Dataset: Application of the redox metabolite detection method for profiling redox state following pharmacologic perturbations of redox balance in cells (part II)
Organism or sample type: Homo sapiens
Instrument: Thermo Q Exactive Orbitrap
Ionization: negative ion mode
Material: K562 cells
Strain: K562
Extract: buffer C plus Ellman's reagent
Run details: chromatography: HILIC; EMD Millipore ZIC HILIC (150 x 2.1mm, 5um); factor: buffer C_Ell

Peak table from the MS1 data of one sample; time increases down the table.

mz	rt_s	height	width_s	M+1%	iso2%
412.906	515	6.3e4	4	-	-
215.042	517	8.3e5	11	-	-
105.019	517	6.1e5	15	-	-
229.977	517	5.1e5	20	-	-
162.839	517	4.9e5	21	-	-
160.842	517	4.9e5	21	-	-
213.982	517	4.5e5	24	-	-
286.003	517	3.7e5	9	-	-
84.009	517	1.9e5	52	-	-
261.062	517	1.8e5	5	-	-
233.044	517	1.6e5	6	-	-
223.997	517	1.5e5	6	-	-
229.012	517	1.5e5	4	-	-
277.057	517	1.3e5	9	-	-
371.084	517	1.2e5	11	-	-
247.994	517	1.2e5	6	-	-
276.057	517	1.0e5	11	-	-
275.013	517	9.0e4	6	-	-
596.077	517	8.9e4	7	-	-
235.046	517	8.3e4	9	-	-
447.080	517	8.0e4	6	-	-
262.057	517	7.4e4	6	-	-
563.950	517	7.3e4	6	-	-
293.052	517	6.8e4	6	-	-
549.085	517	6.2e4	11	-	-
547.169	518	1.4e5	8	-	-
347.076	518	1.1e5	9	-	-
366.110	519	7.0e5	11	-	-
199.805	519	4.3e5	26	-	-
74.025	519	3.5e5	15	-	-
351.075	519	1.8e5	15	-	-
397.080	519	1.7e5	10	9	-
396.096	519	1.7e5	12	-	-
378.086	519	1.0e5	39	-	-
319.032	519	9.6e4	11	-	-
323.063	519	9.5e4	14	-	-
226.903	519	9.3e4	7	-	-
567.001	519	8.0e4	6	-	-
245.114	519	7.9e4	6	-	-
316.068	519	7.4e4	6	-	-
